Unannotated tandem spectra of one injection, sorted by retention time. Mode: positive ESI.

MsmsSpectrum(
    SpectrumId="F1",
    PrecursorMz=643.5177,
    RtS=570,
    peaks={
    262.2374: 67,
    263.2395: 12,
    264.2523: 20,
    280.2501: 28,
    281.2542: 8,
    285.1693: 12,
    355.2126: 8,
    379.2367: 12,
    385.1884: 11,
    500.4787: 98,
    501.4827: 37,
    502.4933: 24,
    503.5000: 8,
    518.4907: 100,
    519.4935: 39,
    520.5034: 30,
    640.4437: 15,
    641.4398: 76
}
)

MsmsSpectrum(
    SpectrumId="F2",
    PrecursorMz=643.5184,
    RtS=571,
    peaks={
    262.2377: 70,
    263.2413: 16,
    264.2529: 15,
    280.2496: 29,
    285.1685: 7,
    341.1984: 7,
    354.2018: 9,
    355.2131: 11,
    379.2380: 11,
    385.1878: 11,
    500.4786: 100,
    501.4820: 37,
    502.4926: 26,
    518.4899: 93,
    519.4929: 35,
    520.5037: 29,
    640.4483: 13,
    641.4435: 61
}
)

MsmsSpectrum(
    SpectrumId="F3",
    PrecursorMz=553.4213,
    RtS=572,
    peaks={
    107.0541: 18,
    119.0560: 5,
    133.0733: 5,
    135.0892: 4,
    145.0735: 8,
    147.0905: 8,
    159.0917: 7,
    161.1080: 4,
    171.0927: 4,
    225.1460: 4,
    267.1961: 8,
    325.2020: 100,
    326.2053: 22,
    327.2085: 4,
    550.6298: 13,
    551.4045: 5,
    551.6305: 6,
    553.4221: 56
}
)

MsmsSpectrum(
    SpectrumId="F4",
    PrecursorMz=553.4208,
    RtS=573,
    peaks={
    79.0189: 5,
    107.0537: 22,
    119.0548: 5,
    133.0728: 8,
    145.0747: 6,
    147.0897: 6,
    157.0777: 4,
    159.0909: 9,
    173.1092: 6,
    197.1122: 4,
    211.1278: 5,
    267.1946: 6,
    285.2073: 5,
    325.2022: 100,
    326.2056: 20,
    550.6282: 12,
    551.6290: 4,
    553.4202: 67
}
)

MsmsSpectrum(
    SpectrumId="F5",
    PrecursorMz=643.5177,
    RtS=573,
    peaks={
    262.2375: 63,
    263.2405: 16,
    264.2535: 23,
    280.2493: 29,
    281.2523: 7,
    341.1992: 8,
    354.2025: 5,
    355.1782: 6,
    500.4794: 100,
    501.4832: 33,
    502.4940: 27,
    503.5002: 7,
    518.4904: 88,
    519.4927: 37,
    520.5038: 30,
    521.5069: 5,
    640.4464: 17,
    641.4487: 26
}
)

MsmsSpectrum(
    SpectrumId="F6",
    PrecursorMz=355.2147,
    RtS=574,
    peaks={
    80.9111: 4,
    123.0135: 5,
    310.3279: 4,
    353.3505: 4,
    355.2137: 100
}
)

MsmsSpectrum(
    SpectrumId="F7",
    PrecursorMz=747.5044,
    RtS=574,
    peaks={
    124.9704: 2,
    184.0510: 67,
    185.0544: 4,
    186.0554: 1,
    239.2203: 1,
    313.2622: 2,
    353.2928: 2,
    428.3694: 1,
    491.2579: 8,
    492.2595: 2,
    493.2698: 1,
    497.3041: 16,
    498.3090: 4,
    499.3098: 1,
    603.5339: 2,
    744.5928: 4,
    745.5933: 2,
    747.5043: 100
}
)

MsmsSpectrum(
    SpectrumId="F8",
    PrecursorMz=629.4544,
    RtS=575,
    peaks={
    107.0536: 16,
    119.0557: 8,
    147.0894: 11,
    311.2104: 8,
    325.2014: 100,
    326.2037: 18,
    327.2160: 18,
    328.2231: 8,
    341.1974: 33,
    342.2053: 12,
    357.1939: 9,
    371.2094: 8,
    373.2259: 11,
    626.4338: 16,
    626.5335: 54,
    627.4474: 90,
    627.5402: 32,
    629.4559: 91
}
)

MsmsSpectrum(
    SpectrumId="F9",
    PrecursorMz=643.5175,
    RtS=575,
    peaks={
    95.0523: 7,
    262.2368: 68,
    263.2404: 13,
    264.2526: 24,
    280.2481: 32,
    353.1998: 7,
    355.1794: 8,
    356.1845: 7,
    500.4784: 94,
    501.4828: 36,
    502.4945: 40,
    503.4972: 10,
    518.4901: 100,
    519.4924: 40,
    520.5042: 40,
    521.5121: 9,
    640.4484: 21,
    641.4423: 24
}
)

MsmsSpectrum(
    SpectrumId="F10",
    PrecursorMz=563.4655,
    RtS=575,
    peaks={
    95.0520: 7,
    109.0685: 4,
    121.0707: 5,
    133.0733: 5,
    135.0897: 15,
    147.0902: 5,
    149.1056: 7,
    159.0923: 8,
    205.1719: 5,
    215.1597: 16,
    233.1729: 12,
    257.2314: 5,
    282.2663: 5,
    307.2134: 20,
    310.2975: 5,
    313.2613: 100,
    314.2653: 23,
    561.4601: 5
}
)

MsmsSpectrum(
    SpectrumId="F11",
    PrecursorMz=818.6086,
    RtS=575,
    peaks={
    86.0607: 8,
    146.9555: 21,
    184.0512: 69,
    613.5576: 14,
    614.5583: 9,
    635.5388: 30,
    636.5403: 13,
    747.5066: 32,
    748.5022: 17,
    749.5204: 6,
    759.5339: 100,
    760.5369: 51,
    761.5444: 13,
    798.5919: 12,
    799.5973: 9,
    815.5719: 17,
    816.6030: 56,
    818.6094: 81
}
)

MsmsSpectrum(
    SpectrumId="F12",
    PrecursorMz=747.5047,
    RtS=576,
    peaks={
    86.0613: 2,
    124.9715: 2,
    184.0511: 100,
    185.0543: 7,
    186.0562: 1,
    353.2946: 2,
    428.3666: 1,
    491.2573: 4,
    497.3045: 7,
    498.3086: 2,
    603.5339: 3,
    604.5372: 2,
    744.5913: 5,
    745.5943: 3,
    747.5055: 39
}
)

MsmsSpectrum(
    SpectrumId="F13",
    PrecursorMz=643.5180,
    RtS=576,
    peaks={
    262.2370: 65,
    263.2410: 14,
    264.2534: 33,
    280.2496: 33,
    339.1833: 8,
    355.1766: 8,
    356.1853: 10,
    500.4784: 96,
    501.4816: 36,
    502.4928: 44,
    503.4963: 14,
    518.4900: 100,
    519.4913: 46,
    520.5034: 37,
    521.5076: 12,
    640.4539: 7,
    641.4266: 16,
    641.4646: 19
}
)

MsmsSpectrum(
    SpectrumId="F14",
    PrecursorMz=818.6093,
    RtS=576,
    peaks={
    86.0606: 5,
    104.0751: 10,
    146.9551: 28,
    184.0513: 55,
    613.5568: 15,
    614.5546: 7,
    635.5385: 35,
    636.5375: 14,
    747.4985: 9,
    757.5220: 4,
    759.5331: 100,
    760.5364: 53,
    761.5408: 15,
    798.5926: 11,
    799.5911: 7,
    815.5724: 21,
    816.6001: 58,
    818.6082: 77
}
)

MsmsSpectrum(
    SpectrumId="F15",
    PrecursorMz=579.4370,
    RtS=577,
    peaks={
    107.0543: 18,
    119.0553: 4,
    121.0716: 4,
    133.0724: 5,
    145.0741: 4,
    147.0917: 5,
    159.0912: 5,
    161.1072: 3,
    171.0927: 4,
    173.1087: 7,
    211.1286: 5,
    267.1956: 5,
    284.2231: 3,
    293.1954: 6,
    325.2015: 100,
    326.2065: 23,
    577.4209: 18,
    579.4361: 73
}
)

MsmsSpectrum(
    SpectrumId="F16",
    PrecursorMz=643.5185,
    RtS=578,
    peaks={
    256.2475: 7,
    262.2375: 67,
    263.2396: 14,
    264.2525: 36,
    280.2495: 40,
    281.2518: 6,
    339.1820: 8,
    356.1856: 15,
    500.4796: 100,
    501.4818: 31,
    502.4949: 40,
    503.4966: 10,
    518.4893: 90,
    519.4936: 33,
    520.5044: 47,
    521.5088: 11,
    640.4629: 8,
    641.4707: 23
}
)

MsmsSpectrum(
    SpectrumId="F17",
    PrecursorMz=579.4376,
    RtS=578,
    peaks={
    107.0533: 17,
    119.0563: 5,
    121.0719: 6,
    133.0719: 6,
    157.0758: 5,
    159.0906: 10,
    171.0933: 5,
    173.1083: 7,
    225.1432: 5,
    267.1951: 9,
    285.2097: 6,
    293.1957: 7,
    323.1847: 7,
    325.2025: 100,
    326.2053: 22,
    327.2086: 5,
    577.4252: 23,
    579.4368: 91
}
)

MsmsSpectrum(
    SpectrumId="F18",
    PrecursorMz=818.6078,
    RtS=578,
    peaks={
    86.0617: 7,
    132.0740: 4,
    146.9556: 27,
    184.0506: 53,
    613.5556: 12,
    614.5565: 8,
    635.5375: 34,
    636.5396: 15,
    747.5052: 5,
    757.5189: 5,
    759.5330: 100,
    760.5365: 47,
    761.5381: 14,
    798.5914: 11,
    799.5917: 8,
    815.5924: 13,
    816.6028: 45,
    818.6081: 76
}
)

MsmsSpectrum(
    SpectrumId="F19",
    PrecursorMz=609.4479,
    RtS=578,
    peaks={
    121.0716: 2,
    163.0881: 2,
    285.2117: 2,
    297.1924: 4,
    310.3044: 2,
    321.1703: 2,
    321.2277: 2,
    322.1783: 2,
    325.2031: 3,
    353.2009: 7,
    354.2032: 2,
    355.1786: 4,
    355.2103: 3,
    357.1927: 2,
    595.4306: 2,
    606.4762: 3,
    607.4283: 12,
    609.4480: 100
}
)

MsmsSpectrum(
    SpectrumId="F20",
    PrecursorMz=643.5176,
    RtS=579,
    peaks={
    262.2377: 72,
    263.2392: 19,
    264.2540: 48,
    265.2573: 9,
    280.2487: 54,
    281.2517: 10,
    341.1966: 10,
    355.2139: 8,
    356.1859: 8,
    500.4785: 100,
    501.4805: 37,
    502.4936: 68,
    503.4974: 17,
    518.4890: 100,
    519.4932: 41,
    520.5052: 74,
    521.5090: 18,
    641.4604: 45
}
)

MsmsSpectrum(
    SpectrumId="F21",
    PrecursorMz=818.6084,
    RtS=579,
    peaks={
    86.0619: 13,
    104.0750: 12,
    132.0735: 5,
    146.9560: 37,
    184.0516: 62,
    613.5551: 18,
    614.5572: 5,
    635.5356: 36,
    636.5391: 19,
    637.5545: 7,
    759.5341: 100,
    760.5358: 64,
    761.5410: 13,
    798.5963: 16,
    815.5717: 11,
    815.6345: 14,
    816.6033: 47,
    818.6054: 89
}
)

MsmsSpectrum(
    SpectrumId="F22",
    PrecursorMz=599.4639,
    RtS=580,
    peaks={
    107.0539: 4,
    135.0886: 4,
    145.0731: 5,
    147.0861: 3,
    159.0892: 3,
    163.0864: 3,
    245.1347: 6,
    267.1944: 3,
    311.1876: 3,
    341.1996: 20,
    342.2001: 3,
    343.2138: 17,
    344.2174: 5,
    345.2299: 4,
    581.4517: 7,
    596.4359: 28,
    597.4453: 88,
    599.4634: 100
}
)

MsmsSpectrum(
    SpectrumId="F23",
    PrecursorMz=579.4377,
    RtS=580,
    peaks={
    79.0183: 4,
    93.0366: 4,
    107.0543: 12,
    131.0590: 5,
    133.0723: 8,
    147.0903: 5,
    159.0900: 5,
    173.1092: 5,
    187.1255: 5,
    225.1447: 4,
    267.1935: 8,
    293.1974: 7,
    323.1876: 10,
    325.2014: 92,
    326.2050: 21,
    576.4401: 4,
    577.4233: 17,
    579.4377: 100
}
)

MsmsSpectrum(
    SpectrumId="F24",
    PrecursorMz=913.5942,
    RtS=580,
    peaks={
    104.0751: 6,
    184.0500: 10,
    207.9792: 7,
    305.9695: 11,
    580.2870: 4,
    595.4362: 7,
    596.4476: 5,
    597.4457: 5,
    659.3639: 7,
    683.5203: 19,
    684.5381: 16,
    910.5507: 5,
    910.6280: 7,
    910.7200: 41,
    911.5516: 5,
    911.6157: 10,
    911.7189: 31,
    913.5914: 100
}
)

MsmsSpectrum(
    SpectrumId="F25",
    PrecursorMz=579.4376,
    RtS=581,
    peaks={
    93.0358: 6,
    107.0538: 15,
    121.0710: 7,
    133.0742: 7,
    147.0913: 7,
    157.0743: 6,
    159.0924: 13,
    161.1064: 6,
    187.1261: 7,
    211.1270: 6,
    267.1956: 8,
    293.1948: 12,
    323.1879: 10,
    325.2016: 81,
    326.2065: 25,
    576.4259: 6,
    577.4225: 39,
    579.4377: 100
}
)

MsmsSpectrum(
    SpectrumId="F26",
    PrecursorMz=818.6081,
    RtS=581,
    peaks={
    86.0616: 7,
    104.0749: 11,
    146.9557: 23,
    184.0509: 69,
    613.5537: 15,
    614.5554: 6,
    635.5391: 33,
    636.5452: 10,
    637.5486: 4,
    757.5118: 4,
    759.5333: 100,
    760.5372: 58,
    761.5386: 13,
    798.5955: 16,
    799.5944: 10,
    815.5832: 15,
    816.5985: 51,
    818.6065: 82
}
)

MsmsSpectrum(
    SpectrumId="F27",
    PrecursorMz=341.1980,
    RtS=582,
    peaks={
    93.0392: 7,
    105.0371: 9,
    115.0212: 5,
    131.0642: 9,
    145.0714: 6,
    147.0883: 5,
    149.0658: 8,
    161.1055: 8,
    173.1092: 6,
    177.1415: 6,
    285.2033: 10,
    339.1820: 10,
    339.3375: 7,
    341.1974: 100
}
)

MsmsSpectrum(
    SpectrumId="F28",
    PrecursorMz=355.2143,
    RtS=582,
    peaks={
    175.0896: 3,
    353.1721: 5,
    355.2155: 100
}
)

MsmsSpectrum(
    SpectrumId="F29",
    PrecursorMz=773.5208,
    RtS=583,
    peaks={
    184.0507: 29,
    185.0551: 2,
    223.0438: 1,
    281.0358: 1,
    299.0479: 3,
    313.2613: 3,
    355.0588: 8,
    356.0596: 2,
    359.0176: 3,
    371.0922: 2,
    497.3040: 15,
    498.3068: 5,
    517.2746: 6,
    518.2784: 2,
    770.6045: 2,
    771.5449: 2,
    771.6135: 2,
    773.5200: 100
}
)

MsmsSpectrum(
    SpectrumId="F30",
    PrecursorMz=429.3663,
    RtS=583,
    peaks={
    135.0524: 5,
    137.0693: 6,
    149.0692: 12,
    163.0891: 15,
    165.0666: 100,
    166.0707: 16,
    173.1085: 7,
    175.0877: 8,
    177.0668: 18,
    187.0901: 5,
    191.0843: 23,
    205.1013: 20,
    219.1196: 10,
    233.1360: 5,
    367.1774: 8,
    427.2016: 7,
    427.2965: 5,
    429.3659: 14
}
)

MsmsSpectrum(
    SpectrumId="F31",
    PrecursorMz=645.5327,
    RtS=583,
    peaks={
    193.0983: 14,
    262.2372: 59,
    263.2404: 14,
    264.2528: 75,
    265.2556: 17,
    280.2496: 45,
    356.1858: 68,
    500.4792: 84,
    501.4823: 31,
    502.4942: 95,
    503.4981: 41,
    518.4897: 80,
    519.4937: 32,
    520.5057: 100,
    521.5098: 36,
    642.4717: 14,
    643.4429: 19,
    643.4872: 27
}
)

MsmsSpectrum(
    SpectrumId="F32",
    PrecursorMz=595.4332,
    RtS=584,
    peaks={
    133.0738: 2,
    147.0920: 1,
    171.0927: 1,
    283.1519: 2,
    310.3000: 1,
    325.2020: 3,
    337.1675: 5,
    338.1739: 2,
    339.1834: 5,
    340.1925: 1,
    341.1987: 4,
    343.2133: 2,
    427.3501: 2,
    551.4059: 3,
    579.4335: 3,
    592.6730: 1,
    593.4158: 16,
    595.4321: 100
}
)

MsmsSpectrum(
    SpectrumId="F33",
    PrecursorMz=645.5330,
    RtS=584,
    peaks={
    256.2473: 6,
    262.2374: 44,
    263.2410: 9,
    264.2528: 85,
    265.2560: 14,
    280.2486: 45,
    281.2528: 11,
    356.1839: 11,
    500.4785: 62,
    501.4834: 26,
    502.4952: 95,
    503.4971: 34,
    518.4891: 66,
    519.4950: 27,
    520.5059: 100,
    521.5078: 32,
    642.4753: 9,
    643.4866: 26
}
)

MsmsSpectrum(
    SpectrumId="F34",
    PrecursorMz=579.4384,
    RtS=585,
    peaks={
    107.0541: 15,
    119.0564: 9,
    135.0903: 10,
    145.0748: 8,
    147.0909: 8,
    157.0762: 12,
    267.1924: 9,
    282.2661: 7,
    285.2074: 7,
    293.1980: 9,
    323.1866: 47,
    324.1878: 12,
    325.2029: 46,
    326.2051: 13,
    531.4387: 8,
    576.4095: 9,
    577.4238: 68,
    579.4372: 100
}
)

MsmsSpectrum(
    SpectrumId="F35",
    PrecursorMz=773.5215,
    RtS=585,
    peaks={
    156.0770: 2,
    163.9822: 2,
    184.0511: 100,
    185.0535: 6,
    355.0609: 3,
    356.0602: 2,
    365.1848: 3,
    371.0892: 2,
    464.1860: 2,
    469.3097: 2,
    497.3051: 3,
    517.2678: 2,
    673.4479: 2,
    770.5190: 2,
    770.5909: 4,
    771.5293: 3,
    771.5820: 5,
    773.5228: 27
}
)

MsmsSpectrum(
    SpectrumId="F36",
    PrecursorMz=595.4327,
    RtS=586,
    peaks={
    283.1507: 1,
    325.2040: 1,
    337.1651: 1,
    339.1823: 3,
    340.1870: 1,
    341.1976: 1,
    343.2126: 1,
    551.4067: 3,
    552.4105: 1,
    565.4232: 1,
    577.4230: 1,
    579.4413: 1,
    593.4202: 3,
    595.4326: 100
}
)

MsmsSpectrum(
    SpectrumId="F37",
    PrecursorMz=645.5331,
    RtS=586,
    peaks={
    262.2368: 44,
    263.2414: 9,
    264.2529: 84,
    265.2563: 16,
    280.2503: 42,
    281.2521: 9,
    500.4783: 58,
    501.4831: 23,
    502.4933: 100,
    503.4977: 41,
    504.5023: 10,
    518.4910: 63,
    519.4924: 22,
    520.5060: 93,
    521.5079: 42,
    583.4683: 13,
    642.4761: 12,
    643.4877: 39
}
)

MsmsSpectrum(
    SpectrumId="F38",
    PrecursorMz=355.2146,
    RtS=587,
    peaks={
    184.8685: 5,
    295.0797: 4,
    327.1801: 4,
    353.1600: 8,
    355.2138: 100
}
)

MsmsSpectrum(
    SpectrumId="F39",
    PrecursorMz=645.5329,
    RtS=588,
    peaks={
    262.2379: 37,
    263.2393: 8,
    264.2534: 75,
    265.2560: 13,
    280.2507: 42,
    356.1865: 11,
    500.4798: 54,
    501.4842: 21,
    502.4956: 92,
    503.4981: 37,
    518.4894: 47,
    519.4962: 16,
    520.5063: 100,
    521.5076: 33,
    522.5182: 8,
    583.4673: 8,
    642.4785: 15,
    643.4880: 26
}
)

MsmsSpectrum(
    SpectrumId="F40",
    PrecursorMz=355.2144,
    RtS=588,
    peaks={
    163.0884: 4,
    231.1286: 4,
    232.1244: 4,
    353.1715: 4,
    355.2150: 100
}
)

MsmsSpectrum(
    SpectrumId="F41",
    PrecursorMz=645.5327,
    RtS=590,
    peaks={
    262.2382: 17,
    264.2520: 67,
    265.2584: 16,
    280.2492: 37,
    343.2123: 8,
    387.2441: 8,
    500.4804: 35,
    501.4816: 16,
    502.4957: 87,
    503.4995: 40,
    518.4914: 34,
    519.4932: 15,
    520.5046: 100,
    521.5071: 30,
    522.5113: 7,
    583.4704: 8,
    642.4796: 15,
    643.4895: 47
}
)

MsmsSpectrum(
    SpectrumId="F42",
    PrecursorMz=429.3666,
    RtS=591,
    peaks={
    135.0513: 4,
    137.0685: 6,
    149.0693: 13,
    151.0497: 4,
    163.0873: 20,
    165.0669: 100,
    166.0701: 16,
    167.0461: 5,
    175.0874: 7,
    177.0681: 17,
    187.0900: 4,
    191.0849: 20,
    205.1015: 15,
    219.1179: 8,
    233.1361: 5,
    367.1765: 5,
    427.2003: 4,
    429.3658: 15
}
)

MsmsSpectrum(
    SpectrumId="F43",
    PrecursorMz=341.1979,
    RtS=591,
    peaks={
    107.0550: 6,
    119.0538: 6,
    121.0726: 4,
    131.0588: 5,
    145.0737: 10,
    147.0530: 4,
    159.0918: 4,
    201.1474: 4,
    211.1254: 4,
    303.2205: 4,
    339.1864: 18,
    341.1968: 100
}
)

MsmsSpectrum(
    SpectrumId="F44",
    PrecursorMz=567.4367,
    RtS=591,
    peaks={
    95.0514: 14,
    107.0530: 16,
    147.0900: 21,
    157.0750: 17,
    159.0897: 14,
    171.0928: 13,
    175.0875: 20,
    219.0825: 25,
    282.2652: 22,
    310.2983: 17,
    311.1859: 25,
    311.2464: 29,
    325.2027: 100,
    326.2080: 19,
    564.4695: 18,
    564.6458: 19,
    565.4200: 53,
    567.4353: 88
}
)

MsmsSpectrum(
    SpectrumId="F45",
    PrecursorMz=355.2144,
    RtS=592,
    peaks={
    81.0354: 5,
    123.0140: 5,
    353.1486: 6,
    355.2124: 100
}
)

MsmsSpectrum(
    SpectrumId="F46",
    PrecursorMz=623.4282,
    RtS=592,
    peaks={
    269.9242: 2,
    289.9284: 2,
    331.9413: 4,
    351.9504: 3,
    367.1777: 6,
    393.9617: 7,
    413.9674: 5,
    415.9659: 5,
    455.9798: 6,
    457.9766: 2,
    475.9902: 7,
    477.9846: 12,
    540.0038: 30,
    541.0073: 3,
    558.0147: 11,
    620.4508: 2,
    621.4519: 3,
    623.4275: 100
}
)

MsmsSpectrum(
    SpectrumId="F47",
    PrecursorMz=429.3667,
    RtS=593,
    peaks={
    135.0519: 4,
    137.0688: 5,
    139.0475: 3,
    149.0699: 13,
    163.0867: 14,
    165.0668: 100,
    166.0690: 11,
    175.0878: 4,
    177.0669: 18,
    187.0886: 4,
    191.0845: 15,
    201.1068: 4,
    205.1020: 16,
    219.1198: 7,
    233.1364: 5,
    289.2017: 3,
    367.1798: 3,
    429.3669: 15
}
)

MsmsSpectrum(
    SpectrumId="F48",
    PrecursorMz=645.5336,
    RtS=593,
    peaks={
    256.2462: 6,
    262.2377: 18,
    264.2529: 68,
    265.2538: 15,
    280.2488: 38,
    281.2516: 9,
    500.4778: 29,
    501.4803: 11,
    502.4941: 87,
    503.4982: 37,
    504.5000: 6,
    518.4894: 23,
    519.4926: 11,
    520.5053: 100,
    521.5083: 39,
    522.5134: 9,
    642.4761: 6,
    643.4854: 13
}
)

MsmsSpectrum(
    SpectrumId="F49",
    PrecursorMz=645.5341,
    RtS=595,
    peaks={
    262.2375: 17,
    264.2531: 83,
    265.2565: 20,
    280.2475: 37,
    281.2530: 7,
    325.2025: 35,
    339.1810: 15,
    500.4803: 29,
    501.4838: 11,
    502.4943: 100,
    503.4977: 40,
    518.4922: 31,
    519.4905: 9,
    520.5061: 98,
    521.5101: 47,
    581.4514: 24,
    642.4744: 8,
    643.4902: 29
}
)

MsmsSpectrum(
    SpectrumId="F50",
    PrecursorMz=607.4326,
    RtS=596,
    peaks={
    145.0729: 5,
    147.0891: 2,
    151.0860: 2,
    159.0937: 3,
    161.1114: 2,
    225.1446: 2,
    227.1626: 2,
    267.1946: 6,
    309.2059: 3,
    323.1886: 2,
    325.2009: 2,
    339.1868: 2,
    353.2000: 5,
    355.2140: 3,
    604.4713: 3,
    604.4922: 3,
    605.4525: 5,
    607.4323: 100
}
)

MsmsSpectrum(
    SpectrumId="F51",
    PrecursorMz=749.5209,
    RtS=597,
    peaks={
    184.0512: 7,
    185.0222: 1,
    185.0540: 1,
    239.2207: 1,
    309.2329: 1,
    313.2635: 2,
    314.2653: 1,
    325.2014: 2,
    493.2738: 5,
    494.2756: 2,
    497.3056: 14,
    498.3089: 4,
    499.3116: 1,
    581.4542: 1,
    582.4583: 1,
    746.5715: 1,
    747.5667: 1,
    749.5203: 100
}
)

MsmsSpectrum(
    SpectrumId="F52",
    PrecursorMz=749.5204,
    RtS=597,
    peaks={
    184.0508: 4,
    185.0539: 1,
    239.2190: 1,
    313.2617: 2,
    475.3190: 1,
    493.2740: 7,
    494.2807: 2,
    497.3049: 17,
    498.3099: 5,
    499.3104: 1,
    746.5701: 1,
    747.5688: 1,
    749.5204: 100
}
)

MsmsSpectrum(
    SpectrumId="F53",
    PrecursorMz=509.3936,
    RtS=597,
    peaks={
    84.9916: 1,
    109.0704: 1,
    121.0718: 1,
    133.0714: 1,
    139.0821: 1,
    179.1211: 1,
    254.2692: 1,
    256.2475: 5,
    257.2532: 1,
    264.2546: 1,
    274.2613: 1,
    283.2475: 5,
    284.2544: 1,
    284.3185: 1,
    356.3762: 1,
    506.5143: 1,
    507.3795: 1,
    509.3923: 100
}
)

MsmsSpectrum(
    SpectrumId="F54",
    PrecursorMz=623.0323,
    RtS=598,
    peaks={
    289.9297: 5,
    291.9216: 4,
    331.9429: 11,
    351.9495: 7,
    373.9543: 4,
    393.9617: 14,
    413.9681: 10,
    415.9666: 11,
    455.9821: 15,
    457.9809: 4,
    475.9872: 14,
    477.9845: 34,
    540.0034: 79,
    541.0060: 9,
    558.0142: 24,
    620.4587: 4,
    621.4501: 8,
    623.0314: 100
}
)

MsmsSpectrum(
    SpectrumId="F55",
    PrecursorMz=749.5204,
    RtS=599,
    peaks={
    184.0506: 4,
    185.0549: 1,
    239.2180: 1,
    243.0681: 1,
    309.2301: 1,
    313.2624: 3,
    314.2661: 1,
    475.3206: 1,
    493.2733: 7,
    494.2786: 2,
    497.3049: 18,
    498.3080: 5,
    499.3102: 1,
    746.5593: 1,
    747.5622: 1,
    749.5204: 100
}
)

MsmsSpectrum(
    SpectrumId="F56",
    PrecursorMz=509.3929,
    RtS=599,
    peaks={
    84.9959: 1,
    85.0658: 1,
    107.0530: 1,
    111.0500: 1,
    123.0844: 1,
    155.0819: 1,
    233.1722: 1,
    251.1810: 1,
    256.2474: 4,
    283.2509: 5,
    284.3191: 1,
    311.2795: 1,
    339.1754: 1,
    341.1958: 1,
    506.3769: 1,
    507.2818: 2,
    507.4823: 1,
    509.3940: 100
}
)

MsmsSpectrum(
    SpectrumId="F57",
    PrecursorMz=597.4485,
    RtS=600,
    peaks={
    308.2040: 2,
    323.1867: 3,
    325.2055: 2,
    339.1810: 5,
    340.1844: 2,
    341.1980: 20,
    342.2035: 5,
    343.2126: 5,
    473.3930: 2,
    553.4542: 4,
    554.4610: 3,
    579.4357: 6,
    580.4417: 4,
    581.4480: 1,
    594.4512: 6,
    594.5400: 2,
    595.4341: 43,
    597.4479: 100
}
)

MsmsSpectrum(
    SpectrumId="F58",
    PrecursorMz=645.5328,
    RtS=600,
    peaks={
    262.2361: 13,
    264.2539: 65,
    265.2579: 11,
    280.2494: 26,
    339.1805: 6,
    500.4807: 22,
    501.4791: 7,
    502.4940: 100,
    503.4999: 30,
    518.4888: 17,
    519.4929: 9,
    520.5062: 91,
    521.5094: 28,
    522.5150: 8,
    582.4558: 18,
    583.4615: 8,
    642.4791: 94,
    643.4858: 45
}
)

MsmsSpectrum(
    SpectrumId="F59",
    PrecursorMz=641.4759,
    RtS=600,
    peaks={
    262.2384: 3,
    264.2527: 8,
    280.2498: 4,
    383.2128: 1,
    385.2258: 2,
    500.4796: 3,
    501.4823: 1,
    502.4955: 10,
    518.4875: 3,
    520.5049: 11,
    521.5059: 2,
    579.4370: 2,
    581.4545: 12,
    582.4577: 6,
    583.4592: 1,
    638.5338: 2,
    639.4593: 9,
    641.4756: 100
}
)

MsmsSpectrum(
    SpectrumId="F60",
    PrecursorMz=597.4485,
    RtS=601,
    peaks={
    308.2086: 1,
    310.2174: 1,
    313.2072: 1,
    323.1870: 3,
    339.1831: 5,
    341.1988: 22,
    342.2001: 4,
    343.2160: 2,
    473.3902: 3,
    474.3953: 1,
    553.4560: 3,
    579.4373: 8,
    580.4416: 4,
    581.4408: 1,
    594.4558: 4,
    594.5504: 2,
    595.4343: 34,
    597.4480: 100
}
)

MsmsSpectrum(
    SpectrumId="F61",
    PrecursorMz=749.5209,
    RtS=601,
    peaks={
    104.0754: 3,
    184.0506: 53,
    185.0545: 7,
    313.2616: 3,
    361.2645: 4,
    383.3573: 3,
    392.2829: 3,
    474.1824: 3,
    493.2755: 9,
    497.3074: 13,
    498.3091: 5,
    579.4354: 5,
    581.4493: 7,
    612.4974: 6,
    746.5601: 10,
    747.5059: 3,
    747.5688: 10,
    749.5190: 100
}
)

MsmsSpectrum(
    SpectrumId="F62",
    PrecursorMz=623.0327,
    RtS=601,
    peaks={
    269.9203: 6,
    331.9440: 10,
    339.1847: 6,
    351.9508: 6,
    369.1931: 8,
    393.9643: 19,
    413.9702: 9,
    415.9678: 7,
    455.9815: 14,
    457.9819: 7,
    475.9872: 20,
    477.9830: 30,
    478.9829: 5,
    540.0021: 85,
    541.0029: 12,
    558.0157: 29,
    621.4521: 6,
    623.0319: 100
}
)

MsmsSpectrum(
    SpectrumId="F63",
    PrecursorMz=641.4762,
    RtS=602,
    peaks={
    262.2376: 3,
    264.2531: 9,
    280.2502: 5,
    325.2023: 2,
    383.2089: 3,
    385.2258: 4,
    500.4789: 4,
    502.4949: 11,
    503.5019: 2,
    518.4880: 3,
    520.5056: 11,
    579.4341: 2,
    581.4543: 12,
    582.4548: 6,
    583.4611: 3,
    638.5386: 3,
    639.4589: 15,
    641.4754: 100
}
)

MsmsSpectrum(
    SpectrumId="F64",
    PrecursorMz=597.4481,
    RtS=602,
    peaks={
    308.1960: 2,
    310.2124: 2,
    323.1863: 3,
    339.1836: 3,
    341.1987: 17,
    342.2015: 5,
    343.2131: 3,
    345.2282: 1,
    473.3918: 2,
    497.3553: 1,
    553.4528: 1,
    579.4376: 4,
    580.4398: 2,
    594.4528: 2,
    594.5516: 2,
    595.4327: 100,
    595.5444: 2,
    597.4472: 56
}
)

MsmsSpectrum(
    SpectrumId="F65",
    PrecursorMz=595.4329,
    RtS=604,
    peaks={
    339.1812: 1,
    341.1977: 2,
    343.2128: 1,
    497.3548: 1,
    592.4059: 3,
    592.4774: 1,
    593.4096: 2,
    595.4325: 100
}
)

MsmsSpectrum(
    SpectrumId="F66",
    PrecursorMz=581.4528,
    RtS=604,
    peaks={
    107.0541: 15,
    133.0731: 6,
    145.0750: 7,
    147.0901: 8,
    157.0768: 5,
    159.0914: 10,
    161.1078: 5,
    171.0935: 5,
    173.1091: 8,
    197.1117: 6,
    211.1280: 10,
    267.1957: 22,
    284.2230: 10,
    285.2075: 8,
    325.2021: 100,
    326.2052: 22,
    579.4384: 15,
    581.4523: 99
}
)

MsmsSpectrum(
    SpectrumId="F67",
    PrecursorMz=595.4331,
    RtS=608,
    peaks={
    121.0756: 1,
    157.0753: 1,
    308.1991: 1,
    309.2046: 1,
    310.3000: 1,
    339.1826: 3,
    341.1969: 1,
    342.1974: 1,
    343.2141: 1,
    353.2003: 1,
    531.4368: 2,
    537.4246: 1,
    592.4058: 1,
    592.4847: 4,
    592.6732: 1,
    593.4211: 3,
    593.6816: 1,
    595.4335: 100
}
)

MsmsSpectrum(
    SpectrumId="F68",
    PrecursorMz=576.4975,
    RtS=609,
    peaks={
    107.0540: 10,
    119.0559: 8,
    121.0706: 6,
    133.0735: 5,
    145.0752: 5,
    147.0912: 6,
    157.0757: 5,
    159.0908: 10,
    171.0926: 5,
    173.1101: 6,
    211.1286: 5,
    267.1935: 7,
    295.1763: 7,
    323.1880: 7,
    325.2027: 100,
    573.4510: 14,
    574.4633: 7,
    576.4933: 8
}
)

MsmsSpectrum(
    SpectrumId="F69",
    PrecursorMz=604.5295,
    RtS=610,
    peaks={
    105.0377: 37,
    107.0541: 36,
    119.0562: 44,
    121.0704: 33,
    147.0896: 82,
    159.0923: 63,
    161.1082: 59,
    173.1089: 55,
    211.1286: 44,
    267.1957: 76,
    285.2065: 61,
    315.1837: 58,
    325.2018: 74,
    347.2126: 100,
    601.4258: 69,
    601.4756: 71,
    602.4321: 46,
    602.4786: 41
}
)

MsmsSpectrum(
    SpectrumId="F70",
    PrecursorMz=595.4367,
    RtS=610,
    peaks={
    131.0577: 2,
    309.2062: 2,
    310.2163: 2,
    325.2019: 4,
    337.2042: 2,
    339.1799: 10,
    341.1982: 12,
    342.2050: 2,
    343.2144: 6,
    499.3698: 3,
    537.4224: 2,
    581.4564: 2,
    592.4123: 4,
    592.4767: 11,
    592.6749: 3,
    593.4506: 17,
    593.6790: 2,
    595.4357: 100
}
)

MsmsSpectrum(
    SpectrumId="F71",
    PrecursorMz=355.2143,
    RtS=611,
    peaks={
    353.1730: 6,
    355.2125: 100
}
)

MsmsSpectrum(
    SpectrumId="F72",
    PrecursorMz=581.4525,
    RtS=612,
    peaks={
    105.0377: 2,
    107.0539: 7,
    119.0547: 2,
    121.0725: 2,
    133.0724: 3,
    145.0739: 2,
    147.0904: 2,
    159.0911: 3,
    173.1075: 2,
    211.1272: 2,
    267.1949: 3,
    285.2058: 2,
    323.1875: 4,
    325.2023: 48,
    326.2060: 10,
    327.2165: 6,
    579.4365: 100,
    581.4515: 49
}
)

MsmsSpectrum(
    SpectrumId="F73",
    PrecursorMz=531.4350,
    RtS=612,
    peaks={
    95.0530: 1,
    133.0741: 1,
    151.1204: 1,
    249.1329: 1,
    262.2363: 4,
    280.2447: 1,
    283.2493: 1,
    377.2979: 1,
    403.3175: 1,
    404.3258: 1,
    405.3267: 1,
    407.3076: 1,
    417.3200: 1,
    511.4018: 1,
    528.4040: 3,
    529.2317: 1,
    529.4205: 22,
    531.4347: 100
}
)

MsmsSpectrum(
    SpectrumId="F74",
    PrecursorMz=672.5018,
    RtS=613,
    peaks={
    109.0709: 2,
    147.0887: 2,
    218.1326: 4,
    352.2516: 16,
    353.2556: 8,
    355.2161: 4,
    413.2191: 3,
    416.2531: 100,
    417.2558: 30,
    418.2538: 6,
    609.5042: 2,
    610.5092: 2,
    611.4584: 3,
    669.4779: 10,
    669.5474: 6,
    670.4932: 6,
    670.5560: 9,
    672.4971: 16
}
)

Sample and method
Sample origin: Sarcophyton glaucum
Instrument: maXis
Setting: Neco Channel
Method: C18 reverse phase, ESI positive, maXis
Material: soft coral crude extract
Extract: dichloromethane-methanol (1:1)
Latitude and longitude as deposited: 7.21 N, 134.38 E
Strain: S. glaucum clade D
Dataset: Sarcophyton coral samples from Palau
